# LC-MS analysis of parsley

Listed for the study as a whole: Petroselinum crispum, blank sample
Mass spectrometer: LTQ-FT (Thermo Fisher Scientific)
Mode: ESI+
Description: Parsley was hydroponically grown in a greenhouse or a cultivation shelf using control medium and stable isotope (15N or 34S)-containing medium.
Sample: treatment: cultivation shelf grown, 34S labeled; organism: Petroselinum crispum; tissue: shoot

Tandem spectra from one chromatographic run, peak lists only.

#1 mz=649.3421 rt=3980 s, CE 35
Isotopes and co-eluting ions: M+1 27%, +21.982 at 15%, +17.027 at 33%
249.0898, 11 | 254.1833, 12 | 312.3417, 12 | 317.1806, 15 | 323.1752, 32 | 332.1401, 17 | 381.3456, 11 | 407.3673, 13 | 417.6784, 14 | 435.0396, 16 | 451.2811, 11 | 463.2673, 23 | 519.2697, 20 | 521.0725, 13 | 526.2813, 17 | 533.2242, 20 | 549.3812, 13 | 556.6862, 11 | 557.5560, 16 | 561.2474, 17 | 565.7599, 14 | 573.3105, 17 | 575.3822, 12 | 580.5709, 41 | 582.0331, 13 | 586.4168, 14 | 587.5810, 11 | 589.5180, 20 | 592.4395, 20 | 595.3050, 12 | 604.3588, 31 | 605.4268, 28 | 612.9855, 14 | 617.2112, 54 | 630.5555, 100 | 631.3091, 69

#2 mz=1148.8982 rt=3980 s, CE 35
469.2688, 10 | 609.6813, 8 | 614.4001, 7 | 623.5598, 11 | 671.6071, 19 | 681.4558, 7 | 694.2872, 8 | 714.8408, 9 | 735.0917, 8 | 747.6694, 9 | 760.4684, 7 | 770.8508, 12 | 797.6989, 11 | 800.7097, 16 | 819.5179, 15 | 827.0465, 49 | 855.6525, 11 | 857.3514, 7 | 862.9888, 17 | 867.9181, 20 | 876.6061, 68 | 891.1493, 7 | 905.1316, 8 | 913.8600, 15 | 926.3326, 40 | 938.9231, 29 | 953.1572, 20 | 961.5304, 100 | 962.1807, 17 | 1009.7891, 11 | 1018.7960, 9 | 1086.9905, 8 | 1097.5927, 7 | 1122.4397, 18 | 1129.6489, 9 | 1131.8616, 13

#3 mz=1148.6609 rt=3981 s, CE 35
416.9784, 31 | 429.3415, 7 | 617.4136, 13 | 624.7681, 12 | 708.5592, 34 | 741.5695, 53 | 753.4796, 100 | 771.0388, 24 | 824.8062, 18 | 826.8771, 33 | 837.5587, 18 | 876.4558, 54 | 905.0210, 79 | 917.3660, 32 | 924.8641, 21 | 926.5408, 82 | 950.9568, 24 | 961.4071, 44 | 962.2042, 42 | 986.4717, 32 | 995.0234, 26 | 1001.7893, 16 | 1004.1785, 7 | 1021.5212, 18 | 1084.7363, 24 | 1086.0293, 17 | 1094.5210, 43 | 1102.5363, 24 | 1110.8683, 26 | 1112.8527, 64 | 1130.2531, 31 | 1133.2916, 87

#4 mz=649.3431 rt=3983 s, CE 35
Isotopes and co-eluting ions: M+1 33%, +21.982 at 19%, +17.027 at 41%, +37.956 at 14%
238.1089, 9 | 243.2700, 9 | 249.0231, 10 | 271.1178, 19 | 285.3463, 12 | 319.3254, 9 | 333.1523, 8 | 344.7372, 8 | 395.4515, 12 | 413.2562, 11 | 419.4293, 14 | 449.3063, 9 | 460.3620, 8 | 467.2739, 10 | 491.3647, 13 | 496.5701, 10 | 534.8647, 7 | 546.4543, 8 | 556.9942, 9 | 559.0032, 12 | 560.3173, 9 | 569.0635, 31 | 572.4709, 9 | 580.1816, 8 | 587.4337, 33 | 591.3792, 11 | 603.3831, 14 | 604.7939, 19 | 606.7310, 10 | 612.0944, 26 | 613.1542, 13 | 616.1776, 8 | 626.8384, 8 | 630.6095, 99 | 631.4612, 100 | 632.8353, 8

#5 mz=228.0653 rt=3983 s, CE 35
158.1448, 4 | 169.9936, 5 | 174.1048, 3 | 182.0328, 8 | 184.1557, 3 | 186.9521, 100 | 192.1114, 6 | 200.0585, 15 | 207.0299, 10 | 208.0857, 8 | 210.0452, 23 | 211.1578, 11 | 219.2060, 3

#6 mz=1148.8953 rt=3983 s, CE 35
442.8826, 4 | 480.3704, 8 | 660.3539, 11 | 687.6210, 36 | 761.4312, 11 | 762.4970, 37 | 769.7425, 4 | 771.0199, 27 | 819.9327, 5 | 827.0851, 21 | 838.3501, 17 | 839.7500, 21 | 843.9387, 8 | 851.4833, 12 | 876.7389, 50 | 883.8823, 8 | 912.0295, 8 | 912.8403, 25 | 926.0695, 100 | 938.9436, 18 | 952.7334, 25 | 961.6703, 93 | 962.7111, 6 | 980.2609, 3 | 986.4733, 16 | 995.5830, 37 | 1097.9783, 9 | 1113.2863, 7 | 1120.1902, 17 | 1130.5872, 11

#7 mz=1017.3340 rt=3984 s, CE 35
308.1876, 40 | 493.3403, 18 | 494.2499, 17 | 529.4815, 13 | 628.5281, 10 | 690.3245, 14 | 704.0286, 12 | 707.3976, 10 | 725.5270, 34 | 753.2614, 18 | 768.4917, 10 | 797.4188, 13 | 818.4711, 14 | 836.3527, 18 | 841.0643, 11 | 842.2798, 15 | 854.4867, 67 | 855.7795, 13 | 863.5936, 11 | 882.7196, 20 | 887.0864, 52 | 918.8007, 10 | 930.6746, 9 | 939.0251, 11 | 941.3706, 48 | 943.9535, 24 | 957.6890, 23 | 962.3711, 10 | 970.6245, 26 | 980.4507, 36 | 981.7162, 14 | 985.0332, 20 | 998.4629, 100 | 999.3945, 43 | 1000.1676, 29 | 1000.9744, 37

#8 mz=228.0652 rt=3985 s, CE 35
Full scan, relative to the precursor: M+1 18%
88.1159, 5 | 130.1243, 6 | 140.1856, 3 | 167.1600, 3 | 170.9293, 4 | 172.1187, 12 | 180.1812, 4 | 181.9645, 7 | 184.1749, 3 | 186.2120, 13 | 186.9369, 100 | 191.8593, 5 | 193.1562, 4 | 198.0408, 6 | 199.1557, 6 | 200.0304, 15 | 207.2383, 18 | 208.0208, 19 | 210.0985, 17 | 211.0530, 16 | 217.0892, 14 | 220.1160, 5

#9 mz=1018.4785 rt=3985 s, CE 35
310.1376, 48 | 461.3388, 11 | 529.6113, 6 | 570.5141, 9 | 691.4181, 7 | 709.5378, 16 | 718.7980, 6 | 727.4524, 25 | 736.9293, 7 | 765.9190, 45 | 778.2750, 13 | 786.3979, 7 | 807.2079, 6 | 815.7714, 10 | 820.3014, 11 | 822.1449, 8 | 838.4708, 29 | 851.5626, 20 | 855.6251, 16 | 856.4604, 100 | 879.0062, 40 | 879.9340, 21 | 888.6234, 8 | 898.3807, 5 | 908.4867, 11 | 914.4592, 13 | 915.3585, 9 | 928.7823, 7 | 943.3885, 18 | 958.7051, 7 | 970.9769, 57 | 971.7750, 43 | 982.4204, 15 | 998.1776, 9 | 999.3506, 29 | 1000.4880, 47

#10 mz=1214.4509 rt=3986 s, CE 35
542.5660, 6 | 834.3845, 14 | 889.3555, 65 | 1035.0452, 10 | 1051.4098, 100 | 1054.3613, 14 | 1059.9921, 30 | 1177.9231, 15 | 1195.3364, 27

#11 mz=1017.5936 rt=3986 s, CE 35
307.9746, 39 | 461.1638, 16 | 543.1704, 16 | 564.7161, 17 | 680.6589, 34 | 705.2380, 14 | 725.2727, 26 | 726.2566, 34 | 731.4802, 27 | 736.9716, 15 | 769.4594, 66 | 781.1909, 17 | 800.9456, 16 | 822.0658, 31 | 836.9996, 53 | 842.5422, 18 | 846.1552, 26 | 854.5570, 46 | 855.5099, 69 | 859.5328, 17 | 866.8616, 31 | 869.7126, 19 | 878.5226, 37 | 879.4709, 14 | 888.5723, 28 | 945.5493, 24 | 968.7385, 15 | 970.5137, 26 | 971.1315, 43 | 984.8259, 31 | 994.7197, 39 | 998.0129, 29 | 998.6475, 22 | 999.4934, 100 | 1000.6425, 46 | 1002.9067, 20

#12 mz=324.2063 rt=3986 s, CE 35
212.0787, 4 | 268.1618, 100

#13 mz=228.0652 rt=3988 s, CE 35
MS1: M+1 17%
84.0346, 5 | 150.1685, 3 | 159.9660, 3 | 179.0040, 4 | 182.0500, 8 | 186.9374, 100 | 196.2379, 3 | 199.1503, 3 | 200.1812, 15 | 208.0883, 32 | 210.0942, 27 | 211.2181, 19 | 213.1628, 6 | 217.0719, 9 | 218.9546, 4

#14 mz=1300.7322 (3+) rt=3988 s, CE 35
546.3619, 22 | 593.5819, 16 | 667.7180, 28 | 976.4331, 43 | 989.3660, 28 | 1044.8918, 55 | 1049.0131, 100 | 1168.9253, 44 | 1188.6141, 39 | 1201.0803, 27 | 1235.2147, 41 | 1239.0088, 17 | 1245.7427, 25 | 1281.7910, 52 | 1282.5326, 10 | 1408.9935, 10 | 1422.9657, 42 | 1487.3193, 12 | 1520.8082, 20 | 1805.1544, 21

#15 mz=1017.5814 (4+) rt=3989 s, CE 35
308.1268, 41 | 473.8354, 27 | 509.7353, 19 | 519.4371, 23 | 636.8642, 16 | 713.2483, 22 | 787.1111, 20 | 806.6150, 23 | 813.2655, 21 | 854.4630, 52 | 855.2408, 22 | 855.9059, 20 | 859.0157, 17 | 878.5612, 32 | 914.4241, 72 | 942.7340, 23 | 947.3116, 18 | 970.7357, 100 | 971.7183, 16 | 992.5277, 24 | 998.3649, 79 | 999.4753, 72 | 1036.8220, 22 | 1063.7223, 54 | 1100.5793, 24 | 1120.3165, 91 | 1155.1711, 38 | 1155.7861, 60 | 1183.7045, 25 | 1198.1138, 42 | 1212.4158, 24 | 1219.0957, 40 | 1268.7949, 43 | 1347.2653, 17 | 1414.7201, 19 | 1419.3751, 23

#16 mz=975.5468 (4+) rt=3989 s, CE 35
590.3658, 26 | 631.2968, 24 | 639.5530, 54 | 648.2640, 97 | 661.4859, 23 | 697.2908, 51 | 705.1603, 100 | 763.0433, 28 | 799.5312, 89 | 802.4046, 30 | 812.6404, 55 | 813.5639, 37 | 907.7917, 53 | 909.2118, 24 | 927.8702, 33 | 931.2772, 49 | 931.9218, 24 | 942.2150, 92 | 956.6711, 74 | 957.4285, 54 | 959.4161, 31 | 1014.0085, 46 | 1033.8706, 37 | 1040.8269, 21 | 1085.0208, 38 | 1111.4299, 70 | 1131.9012, 21 | 1179.6750, 55 | 1245.4203, 30 | 1378.6652, 44 | 1389.8053, 23 | 1408.7767, 24 | 1451.9647, 33 | 1550.4485, 32 | 1564.0144, 21 | 1691.9393, 43

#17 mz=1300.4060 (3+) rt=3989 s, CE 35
474.3085, 40 | 746.1295, 50 | 904.7574, 33 | 942.5072, 50 | 1101.8793, 71 | 1199.7993, 100 | 1262.3438, 25 | 1263.0138, 66 | 1282.8068, 33 | 1504.9310, 23 | 1654.2701, 23 | 1703.3856, 37

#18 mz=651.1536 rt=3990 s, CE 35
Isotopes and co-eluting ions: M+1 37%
271.1439, 100 | 433.1862, 6 | 519.1470, 60 | 565.1846, 5

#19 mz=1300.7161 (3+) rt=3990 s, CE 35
799.6268, 51 | 908.4076, 39 | 915.2850, 100 | 988.8251, 45 | 1006.5262, 68 | 1034.9326, 26 | 1151.9622, 92 | 1169.9719, 26 | 1184.5817, 74 | 1265.1440, 44 | 1283.0100, 75 | 1447.7965, 36 | 1550.3083, 57 | 1703.6675, 66

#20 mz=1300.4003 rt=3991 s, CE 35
958.4741, 38 | 1106.7782, 15 | 1253.7865, 37 | 1263.6704, 60 | 1281.7777, 100

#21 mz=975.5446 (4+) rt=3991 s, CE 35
648.3998, 27 | 700.4542, 6 | 704.9366, 100 | 775.8216, 7 | 795.5627, 15 | 799.3044, 23 | 800.0185, 6 | 812.2320, 17 | 813.4557, 8 | 825.2730, 10 | 846.4293, 8 | 854.9940, 9 | 859.4193, 16 | 890.3152, 10 | 927.7035, 14 | 931.3445, 11 | 942.0844, 18 | 943.9182, 17 | 956.4988, 16 | 957.3735, 16 | 958.0449, 6 | 991.7064, 12 | 1102.5908, 13 | 1103.6638, 10 | 1116.4292, 6 | 1131.3425, 9 | 1175.5835, 7 | 1179.7249, 8 | 1245.7542, 15 | 1293.6324, 11 | 1382.7899, 7 | 1486.4690, 7 | 1563.9656, 14 | 1691.9615, 57 | 1693.1102, 8 | 1780.5266, 7

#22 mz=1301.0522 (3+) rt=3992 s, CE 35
859.2971, 23 | 927.7316, 35 | 940.2526, 38 | 989.3862, 29 | 990.9082, 38 | 1095.0317, 47 | 1136.8376, 68 | 1144.3521, 31 | 1187.9475, 35 | 1225.1407, 71 | 1246.8069, 100 | 1255.9480, 39 | 1256.7389, 27 | 1265.2981, 32 | 1279.5874, 78 | 1281.3088, 51 | 1283.0630, 20 | 1318.6150, 17 | 1332.7217, 25 | 1333.8425, 53 | 1408.7350, 20 | 1410.1204, 16 | 1487.3556, 47 | 1521.2494, 80 | 1653.8881, 19 | 1704.8617, 24 | 1985.1791, 24

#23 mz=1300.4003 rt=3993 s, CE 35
978.4696, 39 | 1151.7424, 100 | 1237.5312, 18 | 1260.5750, 50 | 1267.8658, 28 | 1282.5579, 26

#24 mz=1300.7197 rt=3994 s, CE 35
574.4022, 71 | 799.8888, 100 | 873.3265, 27 | 906.6783, 14 | 1025.0867, 19 | 1120.6266, 13 | 1154.4480, 23 | 1157.9176, 29 | 1175.5553, 79 | 1214.7686, 33 | 1251.5740, 14 | 1282.3962, 12

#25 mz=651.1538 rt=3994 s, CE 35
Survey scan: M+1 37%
271.1512, 100 | 433.2006, 6 | 475.2278, 4 | 519.1535, 61 | 565.1076, 4

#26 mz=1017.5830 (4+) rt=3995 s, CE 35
308.0823, 32 | 485.5561, 12 | 504.1981, 12 | 608.2069, 12 | 611.2355, 13 | 615.2220, 16 | 689.7823, 13 | 721.2722, 12 | 765.5903, 11 | 787.4473, 13 | 792.5621, 15 | 836.4114, 12 | 850.7609, 11 | 858.3435, 11 | 870.4609, 34 | 878.5914, 39 | 879.5861, 69 | 882.2294, 16 | 887.1101, 10 | 914.2913, 15 | 937.1560, 10 | 970.6262, 37 | 977.8348, 26 | 981.2937, 12 | 988.7604, 17 | 989.7415, 14 | 1000.9075, 29 | 1003.6339, 11 | 1063.6823, 12 | 1155.4692, 100 | 1184.2148, 15 | 1198.0875, 14 | 1212.2195, 21 | 1230.8188, 19 | 1246.1108, 16 | 1247.3816, 53

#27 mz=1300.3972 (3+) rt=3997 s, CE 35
743.3268, 79 | 818.4750, 67 | 910.4005, 65 | 1114.8601, 42 | 1187.4358, 76 | 1239.6377, 10 | 1256.9000, 62 | 1282.9629, 94 | 1550.3290, 31 | 1711.3098, 100

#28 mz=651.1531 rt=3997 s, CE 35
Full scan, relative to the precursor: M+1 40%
271.1768, 100 | 433.1127, 5 | 519.1879, 63 | 565.2009, 4

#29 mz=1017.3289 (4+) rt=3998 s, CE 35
308.1443, 12 | 678.3539, 13 | 739.1917, 12 | 765.5325, 36 | 771.9493, 22 | 805.1742, 15 | 807.3368, 18 | 822.0857, 12 | 827.4741, 16 | 850.9756, 14 | 853.1077, 14 | 879.1321, 47 | 914.2197, 20 | 915.8738, 13 | 954.6755, 13 | 970.6538, 100 | 971.4038, 13 | 973.0212, 47 | 985.8367, 17 | 987.9586, 22 | 999.0101, 53 | 999.7520, 12 | 1046.1112, 16 | 1063.8136, 28 | 1117.2302, 23 | 1154.8207, 16 | 1155.6794, 28 | 1211.4668, 14 | 1212.4971, 18 | 1219.3629, 31 | 1221.7166, 15 | 1257.2401, 15 | 1268.6809, 32 | 1335.7748, 11 | 1366.0636, 22 | 1521.0393, 13

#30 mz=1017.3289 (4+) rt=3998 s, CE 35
308.0312, 10 | 461.4635, 14 | 593.7405, 21 | 626.2596, 14 | 629.6235, 13 | 673.2369, 16 | 756.1591, 10 | 766.6235, 12 | 777.7213, 24 | 779.3738, 10 | 782.5580, 10 | 791.7935, 12 | 854.4719, 26 | 855.5835, 24 | 869.5062, 11 | 878.5278, 11 | 884.8362, 16 | 886.4707, 12 | 888.2568, 20 | 903.8442, 17 | 916.5551, 12 | 920.9894, 13 | 935.0806, 17 | 970.7756, 18 | 981.2773, 23 | 990.0616, 100 | 998.5332, 53 | 999.6121, 13 | 1000.5128, 30 | 1063.8611, 44 | 1098.4943, 19 | 1154.9998, 21 | 1239.3386, 18 | 1245.7432, 22 | 1247.2937, 18 | 1259.3123, 10

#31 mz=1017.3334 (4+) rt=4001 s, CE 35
638.7366, 38 | 689.4810, 33 | 707.7112, 53 | 725.8496, 42 | 785.0800, 28 | 802.4156, 33 | 825.2285, 100 | 834.7810, 50 | 854.4716, 76 | 855.5563, 29 | 917.9601, 55 | 931.2844, 54 | 939.4755, 32 | 941.7286, 89 | 942.8839, 34 | 943.6650, 29 | 962.6204, 56 | 980.3137, 50 | 983.8668, 39 | 990.4907, 56 | 992.6708, 77 | 998.3124, 100 | 999.3728, 64 | 1000.9741, 79 | 1001.8857, 44 | 1043.8745, 50 | 1093.0193, 62 | 1144.1067, 30 | 1154.9396, 43 | 1210.8640, 30 | 1230.4526, 62 | 1265.8186, 47 | 1390.7845, 48 | 1416.8635, 37 | 1432.3499, 69 | 1438.3934, 46

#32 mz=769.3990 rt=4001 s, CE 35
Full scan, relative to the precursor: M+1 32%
271.0996, 6 | 297.1964, 4 | 305.2773, 8 | 339.2183, 10 | 385.3790, 6 | 389.3806, 4 | 413.2051, 6 | 437.4449, 6 | 465.3742, 4 | 469.2883, 5 | 481.5063, 11 | 528.9374, 4 | 567.6175, 5 | 571.2857, 6 | 592.2570, 5 | 604.8771, 3 | 607.4138, 22 | 621.6712, 3 | 640.7526, 6 | 653.4385, 6 | 664.0103, 6 | 665.6320, 6 | 666.6440, 3 | 669.6448, 5 | 681.7176, 9 | 693.0391, 8 | 701.6967, 4 | 719.2750, 4 | 723.8068, 6 | 733.5361, 19 | 739.3439, 3 | 751.2326, 100 | 763.6234, 12

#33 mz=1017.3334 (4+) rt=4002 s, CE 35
308.2063, 22 | 553.6755, 21 | 765.5817, 53 | 801.2223, 16 | 847.8302, 14 | 851.6628, 19 | 858.2584, 14 | 869.6605, 30 | 870.4913, 27 | 878.6904, 74 | 879.6381, 17 | 885.4384, 16 | 914.2336, 19 | 946.7108, 16 | 953.2958, 16 | 955.8109, 19 | 958.1017, 24 | 965.0652, 21 | 966.7384, 15 | 970.6587, 100 | 998.5580, 40 | 999.8215, 38 | 1000.6890, 30 | 1063.5010, 92 | 1067.2257, 14 | 1141.8438, 18 | 1155.2803, 33 | 1155.8936, 80 | 1156.6345, 18 | 1183.5670, 20 | 1211.0947, 15 | 1227.2627, 13 | 1247.2786, 63 | 1247.9973, 17 | 1320.6635, 16 | 1440.1873, 14

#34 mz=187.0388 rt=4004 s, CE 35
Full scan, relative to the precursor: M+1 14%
115.0103, 24 | 130.9897, 12 | 143.0702, 100 | 158.9819, 13

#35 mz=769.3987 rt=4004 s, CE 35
256.1309, 5 | 272.9774, 6 | 326.9928, 6 | 339.2261, 12 | 353.2016, 7 | 355.3239, 6 | 389.6544, 9 | 471.8613, 6 | 473.3615, 6 | 483.0016, 5 | 489.1480, 6 | 491.2014, 19 | 495.3674, 6 | 571.5733, 7 | 581.3751, 7 | 599.5773, 6 | 607.0316, 8 | 607.6341, 32 | 610.6709, 5 | 622.6443, 6 | 624.3276, 9 | 638.7921, 16 | 645.1232, 12 | 649.6823, 9 | 653.4957, 11 | 677.4990, 5 | 680.2891, 10 | 687.3879, 11 | 711.7527, 5 | 719.3752, 8 | 723.3065, 5 | 725.4477, 6 | 730.4410, 5 | 733.0658, 17 | 733.7408, 21 | 751.4101, 100

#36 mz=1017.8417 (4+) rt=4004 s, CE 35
316.4237, 10 | 737.3820, 13 | 778.1994, 29 | 815.2181, 9 | 816.6605, 9 | 842.5399, 10 | 851.0132, 10 | 870.4376, 10 | 878.8248, 87 | 879.7538, 19 | 914.2180, 56 | 970.8386, 96 | 972.4506, 11 | 978.7522, 10 | 980.8840, 9 | 997.9272, 12 | 999.4353, 25 | 1000.5122, 61 | 1025.3347, 10 | 1063.7294, 84 | 1076.8567, 15 | 1120.1595, 53 | 1121.0411, 16 | 1126.5656, 9 | 1146.6166, 13 | 1154.9268, 28 | 1155.8949, 100 | 1183.3737, 45 | 1184.1041, 15 | 1198.3135, 16 | 1212.2848, 9 | 1219.5740, 9 | 1247.3806, 60 | 1268.8461, 11 | 1282.5513, 10 | 1536.6755, 10

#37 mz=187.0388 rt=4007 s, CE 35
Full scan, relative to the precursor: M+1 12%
114.9876, 23 | 131.0177, 13 | 143.0560, 100 | 159.0324, 13

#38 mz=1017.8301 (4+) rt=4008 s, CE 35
737.3995, 8 | 765.4666, 40 | 778.2527, 17 | 815.6919, 10 | 822.1100, 13 | 851.0204, 11 | 858.7703, 11 | 878.7032, 53 | 879.4866, 23 | 914.2601, 14 | 957.3970, 25 | 970.7921, 90 | 988.0693, 17 | 992.3140, 13 | 1000.7168, 100 | 1054.6886, 9 | 1063.7959, 41 | 1076.4198, 12 | 1111.3711, 12 | 1120.1469, 34 | 1146.6145, 8 | 1155.0767, 31 | 1155.7931, 65 | 1156.7382, 13 | 1183.2365, 16 | 1184.0332, 11 | 1192.5370, 8 | 1198.4642, 20 | 1202.4421, 9 | 1212.1687, 9 | 1219.0171, 9 | 1247.5447, 42 | 1268.6581, 35 | 1280.6836, 11 | 1314.6371, 9 | 1344.4856, 11

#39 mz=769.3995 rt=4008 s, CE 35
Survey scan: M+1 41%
243.2419, 7 | 267.0226, 9 | 395.4003, 14 | 463.4572, 13 | 475.5320, 5 | 499.4307, 6 | 537.7913, 5 | 539.2080, 9 | 543.6968, 5 | 553.5405, 9 | 557.6355, 5 | 571.4955, 16 | 589.5368, 12 | 605.6163, 7 | 607.3739, 31 | 623.3976, 8 | 625.0811, 6 | 632.3491, 7 | 634.7168, 5 | 645.7834, 7 | 667.8898, 5 | 669.8123, 7 | 695.4487, 6 | 708.9210, 5 | 709.6285, 5 | 724.3994, 7 | 725.3725, 17 | 727.4628, 9 | 732.7310, 7 | 733.6370, 11 | 737.3126, 5 | 741.1518, 15 | 746.0281, 6 | 750.6006, 13 | 751.5771, 100 | 760.8223, 5

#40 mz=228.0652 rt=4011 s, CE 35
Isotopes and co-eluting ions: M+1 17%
169.0178, 4 | 171.8976, 4 | 181.9886, 5 | 184.1461, 4 | 186.8522, 100 | 192.1380, 3 | 200.1631, 10 | 207.9367, 18 | 210.1250, 36
